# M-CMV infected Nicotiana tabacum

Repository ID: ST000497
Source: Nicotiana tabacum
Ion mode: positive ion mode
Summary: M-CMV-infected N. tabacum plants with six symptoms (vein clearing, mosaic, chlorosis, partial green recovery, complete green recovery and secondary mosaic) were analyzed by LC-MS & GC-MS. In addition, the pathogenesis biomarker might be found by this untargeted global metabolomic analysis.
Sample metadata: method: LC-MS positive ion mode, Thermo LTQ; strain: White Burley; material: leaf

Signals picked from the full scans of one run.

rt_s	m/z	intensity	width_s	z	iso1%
213	581.0	1.6e4	3	-	-
213	355.3	1.4e4	4	-	-
213	395.4	1.3e4	3	-	-
213	666.9	4.8e4	2	-	-
213	335.3	3.4e4	2	1	37
213	468.0	2.3e4	3	-	-
213	665.8	2.2e4	4	-	-
213	394.4	1.8e4	3	-	-
213	779.3	1.5e4	3	-	-
214	569.5	5.3e4	2	-	-
214	570.3	4.0e4	2	1	31
214	485.4	2.4e4	2	-	-
214	480.2	1.8e4	3	-	-
214	290.2	1.7e4	5	-	-
214	463.3	1.5e4	7	-	-
214	518.2	4.9e4	2	1	38
215	315.2	3.4e4	4	-	-
215	839.2	2.4e4	3	1	48
215	358.4	2.4e4	3	-	-
215	294.1	2.1e4	2	-	-
215	320.3	2.0e4	3	-	-
215	345.3	1.7e4	2	-	-
215	313.2	1.4e4	2	-	-
215	841.5	1.3e4	2	1	62
215	346.5	1.3e4	3	-	-
215	166.2	6.3e4	2	-	-
215	406.2	3.5e4	2	-	-
215	344.2	3.1e4	4	-	-
215	299.3	2.9e4	2	-	-
215	293.3	1.7e4	2	-	-
215	419.3	1.2e4	3	-	-
215	598.1	4.3e4	3	-	-
215	617.2	2.8e4	2	-	-
215	254.1	2.5e4	3	-	-
215	356.3	1.9e4	2	-	-
215	426.5	1.8e4	3	-	-
215	601.3	1.6e4	3	-	-
215	289.3	1.5e4	8	-	-
215	711.4	1.3e4	6	-	-
216	447.2	6.1e4	4	-	-
216	580.2	4.7e4	2	1	32
216	579.2	3.5e4	3	1	41
216	414.6	3.4e4	4	-	-
216	415.4	3.1e4	2	-	-
216	616.2	2.9e4	2	-	-
216	450.2	2.7e4	3	-	-
216	338.2	2.5e4	3	-	-
216	503.5	2.5e4	4	-	-
216	614.2	2.5e4	2	-	-
216	443.6	2.1e4	4	-	-
216	333.2	1.8e4	5	-	-
216	821.8	1.7e4	2	-	-
216	352.4	1.7e4	2	-	-
216	760.1	1.7e4	4	-	-
216	509.3	1.5e4	3	-	-
216	374.2	1.5e4	5	-	-
216	654.9	1.5e4	2	-	-
216	481.2	1.5e4	4	-	-
216	418.3	1.4e4	4	-	-
216	386.4	1.3e4	3	-	-
216	340.0	1.3e4	3	-	-
216	467.7	1.3e4	4	-	-
216	234.9	7.5e4	2	-	-
216	610.3	7.0e4	3	-	-
216	611.2	6.0e4	4	-	-
216	595.2	5.0e4	4	-	-
216	597.1	4.5e4	2	-	-
216	240.2	4.0e4	2	-	-
216	228.0	3.8e4	2	-	-
216	408.1	3.8e4	4	-	-
216	416.2	3.6e4	2	-	-
216	291.0	3.2e4	3	-	-
216	316.2	2.9e4	4	-	-
216	317.2	2.7e4	3	-	-
216	829.9	2.5e4	3	-	-
216	883.8	2.4e4	2	1	25
216	618.2	2.3e4	2	1	44
216	270.2	2.3e4	3	-	-
216	486.5	2.0e4	5	-	-
216	354.2	1.9e4	3	-	-
216	647.5	1.8e4	3	-	-
216	734.5	1.6e4	4	-	-
216	582.2	1.6e4	2	1	36
216	436.3	1.5e4	2	-	-
216	314.1	1.5e4	5	-	-
216	457.7	1.5e4	3	-	-
216	328.0	1.5e4	3	-	-
216	814.3	1.5e4	3	-	-
216	397.4	1.4e4	1	-	-
216	336.0	1.4e4	3	-	-
216	776.0	1.4e4	2	-	-
216	885.9	1.3e4	5	-	-
216	684.3	1.3e4	4	-	-
216	371.0	1.3e4	3	-	-
216	375.9	7.2e4	2	-	-
216	82.8	6.1e4	5	-	-
216	593.2	5.2e4	2	-	-
216	233.0	4.9e4	3	-	-
216	165.2	4.3e4	3	-	-
216	331.2	4.1e4	3	-	-
216	359.3	3.9e4	2	-	-
216	420.4	3.1e4	2	-	-
216	450.7	3.1e4	3	-	-
216	342.5	2.6e4	2	-	-
216	417.3	2.5e4	4	-	-
216	459.0	1.9e4	3	-	-
216	348.4	1.7e4	3	-	-
216	412.2	1.6e4	3	-	-
216	528.4	1.4e4	2	-	-
216	626.3	1.3e4	5	-	-
216	403.4	1.3e4	4	-	-
217	445.2	4.6e4	3	-	-
217	475.5	4.5e4	4	-	-
217	448.3	3.6e4	3	1	27
217	413.3	3.3e4	2	-	-
217	330.1	2.7e4	3	-	-
217	615.2	2.7e4	2	-	-
217	517.3	2.4e4	3	-	-
217	418.9	2.4e4	2	-	-
217	460.2	2.4e4	1	-	-
217	140.1	2.3e4	4	-	-
217	405.1	2.3e4	2	-	-
217	337.3	2.3e4	3	-	-
217	340.4	2.2e4	4	-	-
217	375.1	2.0e4	3	-	-
217	515.7	1.9e4	2	-	-
217	332.2	1.7e4	4	-	-
217	284.2	1.6e4	8	-	-
217	578.2	1.6e4	3	-	-
217	682.4	1.4e4	1	-	-
217	430.4	1.4e4	3	-	-
217	319.3	1.3e4	4	-	-
217	111.0	1.3e4	23	-	-
218	134.2	7.4e4	4	-	-
218	105.3	4.4e4	2	-	-
218	357.3	4.1e4	4	-	-
218	98.9	3.0e4	93	-	-
218	335.2	1.9e4	2	-	-
218	286.4	1.9e4	6	-	-
218	298.1	1.9e4	4	-	-
218	716.6	1.6e4	2	-	-
218	481.5	1.3e4	2	-	-
218	841.5	7.1e4	2	1	20
218	700.3	6.9e4	2	1	42
218	91.0	6.2e4	103	-	-
218	130.1	4.9e4	2	-	-
218	285.2	4.0e4	2	-	-
218	292.3	3.0e4	4	-	-
218	722.5	2.7e4	2	1	45
218	717.0	2.4e4	3	-	-
218	699.3	2.2e4	2	-	-
218	297.0	2.1e4	4	-	-
218	863.5	2.1e4	2	1	54
218	476.5	2.0e4	4	-	-
218	288.1	1.8e4	21	-	-
218	312.0	1.7e4	3	-	-
218	714.4	2.3e4	3	-	-
218	256.3	1.6e4	4	-	-
218	686.2	1.5e4	2	-	-
218	840.8	1.3e4	4	-	-
219	421.4	1.3e4	7	-	-
219	415.0	6.0e4	1	-	-
219	241.4	3.2e4	2	-	-
219	760.5	1.4e4	4	-	-
220	303.5	3.8e4	8	-	-
220	343.2	3.8e4	2	-	-
220	299.3	2.5e4	2	-	-
220	272.2	2.4e4	6	-	-
220	300.3	2.3e4	4	-	-
220	750.2	3.6e4	2	-	-
220	327.3	2.1e4	3	-	-
220	260.1	1.7e4	3	-	-
221	519.2	4.2e4	2	1	32
221	359.4	1.9e4	3	-	-
221	208.1	2.7e4	3	-	-
221	406.1	2.0e4	2	-	-
221	334.2	2.0e4	5	-	-
221	411.4	1.7e4	2	1	40
221	478.5	1.6e4	3	-	-
222	823.3	4.6e4	1	1	45
222	378.3	4.4e4	2	-	-
222	377.3	2.5e4	3	-	-
222	138.1	1.7e4	22	-	-
222	325.3	1.7e4	4	-	-
222	845.5	1.4e4	3	1	33
222	840.9	1.4e4	4	-	-
222	500.3	1.4e4	2	-	-
222	384.4	1.3e4	5	-	-
222	306.4	6.4e4	2	1	23
222	379.3	5.8e4	2	1	30
222	230.0	3.5e4	2	-	-
222	686.3	2.8e4	2	1	36
222	459.5	1.9e4	4	-	-
222	434.3	1.5e4	3	-	-
222	162.1	4.5e4	3	-	-
222	145.1	2.9e4	4	-	-
222	364.3	2.6e4	5	-	-
222	273.2	1.5e4	5	-	-
222	537.3	1.3e4	4	-	-
222	473.3	1.3e4	6	-	-
223	236.1	4.9e4	3	-	-
223	534.1	2.2e4	2	-	-
223	295.1	2.0e4	8	-	-
223	237.2	1.9e4	7	-	-
223	511.5	1.7e4	3	-	-
223	386.4	1.5e4	5	-	-
223	659.3	1.7e4	2	1	45
224	468.4	2.6e4	2	-	-
224	469.5	1.8e4	3	-	-
224	318.3	1.7e4	5	-	-
224	390.1	1.5e4	3	-	-
224	340.3	1.5e4	2	-	-
224	339.3	1.3e4	5	-	-
224	251.2	1.3e4	6	-	-
224	604.4	1.3e4	2	-	-
225	387.6	4.3e4	2	-	-
225	360.1	2.8e4	3	-	-
225	370.5	1.6e4	3	-	-
225	462.3	1.3e4	4	-	-
225	388.0	7.0e4	3	-	-
225	365.3	2.5e4	3	-	-
225	258.1	1.5e4	2	-	-
225	267.2	1.5e4	3	-	-
225	270.2	3.0e4	3	-	-
225	272.1	1.9e4	4	-	-
225	472.3	1.9e4	3	-	-
225	351.4	1.3e4	3	-	-
226	176.1	6.1e4	3	-	-
226	401.3	3.5e4	2	-	-
226	350.4	3.2e4	2	-	-
226	263.2	2.2e4	3	-	-
226	125.0	1.7e4	25	-	-
226	177.1	1.6e4	6	-	-
226	402.3	1.6e4	2	-	-
226	275.2	1.6e4	3	-	-
226	247.2	1.5e4	3	-	-
226	570.1	1.5e4	11	-	-
226	239.2	2.9e4	7	-	-
226	838.6	2.5e4	3	-	-
226	544.4	1.9e4	2	-	-
226	545.4	1.5e4	2	-	-
227	861.5	2.1e4	3	1	43
227	295.5	3.6e4	7	-	-
227	331.3	1.7e4	3	-	-
228	226.1	2.5e4	3	-	-
228	451.2	2.0e4	3	-	-
228	362.3	1.9e4	3	-	-
228	362.5	1.5e4	4	-	-
228	363.3	1.4e4	2	-	-
229	225.1	5.9e4	3	-	-
229	493.5	3.2e4	2	1	49
229	264.2	1.5e4	6	-	-
229	103.1	1.4e4	54	-	-
229	321.3	5.4e4	2	-	-
229	296.1	3.9e4	3	-	-
229	492.4	3.5e4	3	-	-
229	303.4	2.7e4	4	-	-
229	244.1	1.5e4	17	-	-
229	373.3	1.5e4	4	-	-
229	326.2	1.4e4	5	-	-
229	168.0	5.0e4	3	-	-
229	173.1	3.7e4	3	-	-
229	423.5	3.3e4	2	1	32
229	300.1	3.0e4	3	-	-
229	262.1	2.9e4	2	-	-
229	408.4	1.7e4	3	-	-
229	856.2	1.5e4	2	-	-
230	172.1	7.2e4	3	-	-
230	299.1	5.6e4	2	-	-
230	283.2	2.9e4	3	-	-
230	298.3	2.1e4	4	-	-
230	313.0	2.0e4	2	-	-
230	290.3	1.5e4	2	-	-
230	166.2	4.6e4	3	-	-
230	246.1	2.1e4	3	-	-
230	297.2	1.8e4	4	-	-
230	274.2	1.4e4	3	-	-
231	185.1	6.2e4	10	-	-
231	149.1	5.3e4	3	-	-
231	86.4	4.4e4	7	-	-
231	251.2	2.7e4	2	-	-
231	273.3	2.2e4	2	-	-
231	268.1	1.9e4	3	-	-
231	489.6	1.7e4	3	-	-
231	240.2	1.6e4	7	-	-
231	310.2	1.6e4	1	-	-
231	241.2	1.9e4	5	-	-
231	346.4	1.5e4	2	-	-
231	384.3	1.5e4	3	-	-
231	347.3	1.3e4	3	-	-
232	319.2	3.8e4	2	-	-
232	94.1	3.6e4	60	-	-
232	258.1	3.3e4	4	-	-
232	188.1	3.1e4	6	-	-
232	383.3	2.9e4	2	-	-
232	345.3	2.3e4	3	-	-
232	361.4	2.2e4	2	-	-
232	360.3	1.7e4	3	-	-
232	382.2	1.7e4	3	-	-
232	231.2	1.6e4	12	-	-
232	381.2	1.4e4	3	-	-
232	538.3	1.3e4	5	-	-
232	329.9	1.3e4	6	-	-
232	376.1	4.0e4	2	-	-
232	259.1	3.7e4	2	-	-
232	266.1	2.0e4	4	-	-
232	271.2	1.9e4	3	-	-
232	320.1	1.7e4	3	-	-
232	335.3	1.6e4	4	-	-
233	186.1	5.5e4	36	-	-
233	295.9	5.0e4	4	-	-
233	445.3	2.8e4	1	-	-
233	463.5	1.6e4	2	-	-
233	375.3	1.6e4	4	-	-
233	218.1	5.6e4	4	-	-
233	821.2	4.5e4	3	1	44
233	839.2	2.8e4	2	-	-
233	397.4	2.6e4	2	-	-
233	392.2	1.8e4	5	-	-
233	451.1	1.5e4	2	-	-
234	823.1	4.0e4	3	1	62
234	313.2	3.4e4	2	-	-
234	133.0	2.1e4	51	-	-
234	554.5	1.6e4	5	-	-
234	314.3	1.5e4	5	-	-
234	479.4	5.5e4	2	1	44
234	473.1	4.9e4	2	-	-
234	90.1	4.1e4	70	-	-
234	823.4	2.6e4	4	-	-
234	838.3	1.6e4	2	-	-
234	518.3	1.5e4	3	-	-
234	511.4	1.3e4	2	-	-
234	845.6	1.3e4	2	1	47
235	389.4	4.5e4	2	-	-
235	395.3	4.4e4	2	-	-
235	295.1	2.5e4	4	-	-
235	390.4	2.4e4	3	-	-
235	956.5	1.4e4	6	-	-
235	373.2	5.9e4	2	1	27
235	105.1	5.1e4	5	-	-
235	232.0	4.7e4	2	-	-
235	250.1	3.3e4	2	-	-
235	115.1	2.2e4	35	-	-
235	117.0	1.4e4	25	-	-
235	193.2	3.1e4	3	-	-
235	92.1	2.7e4	39	-	-
235	467.5	1.9e4	2	-	-
235	470.3	1.2e4	2	-	-
236	510.8	1.5e4	2	-	-
236	375.7	1.6e4	3	-	-
236	414.3	1.5e4	6	-	-
237	362.1	2.9e4	2	-	-
237	363.2	1.7e4	3	-	-
237	477.4	1.6e4	2	-	-
237	805.2	1.5e4	4	-	-
238	351.0	6.8e4	2	-	-
238	356.3	5.2e4	2	-	-
238	355.3	4.1e4	2	-	-
238	352.1	4.0e4	2	1	27
238	317.2	3.7e4	2	-	-
238	306.1	3.4e4	2	-	-
238	357.4	3.3e4	2	-	-
238	333.4	3.2e4	2	-	-
238	340.3	2.7e4	2	-	-
238	316.3	2.4e4	3	-	-
238	334.3	2.3e4	2	-	-
238	293.3	2.1e4	3	-	-
238	361.3	1.9e4	3	-	-
238	398.5	1.9e4	6	-	-
238	358.3	1.8e4	2	-	-
238	335.3	1.6e4	3	-	-
238	341.3	1.6e4	3	-	-
238	339.3	1.5e4	4	-	-
238	430.3	1.9e4	2	-	-
238	442.4	1.6e4	2	-	-
238	255.2	1.6e4	2	-	-
238	310.2	1.4e4	5	-	-
238	367.4	1.4e4	3	-	-
238	421.4	1.4e4	2	-	-
238	420.4	1.4e4	2	-	-
238	308.4	1.3e4	3	-	-
238	238.2	3.5e4	2	-	-
238	489.6	2.0e4	2	-	-
238	307.1	1.7e4	2	-	-
238	839.9	1.6e4	2	-	-
238	524.4	1.6e4	6	-	-
238	406.3	1.6e4	3	-	-
238	399.3	1.6e4	6	-	-
239	218.1	4.3e4	2	-	-
239	489.0	1.6e4	3	-	-
239	520.3	1.6e4	4	1	51
239	519.2	1.5e4	3	-	-
239	496.4	1.3e4	3	-	-
240	303.4	7.3e4	3	-	-
240	601.7	3.5e4	2	-	-
240	401.3	2.7e4	2	-	-
240	624.3	2.5e4	2	-	-
240	528.4	2.2e4	3	-	-
240	623.5	2.0e4	1	-	-
240	395.3	1.7e4	3	-	-
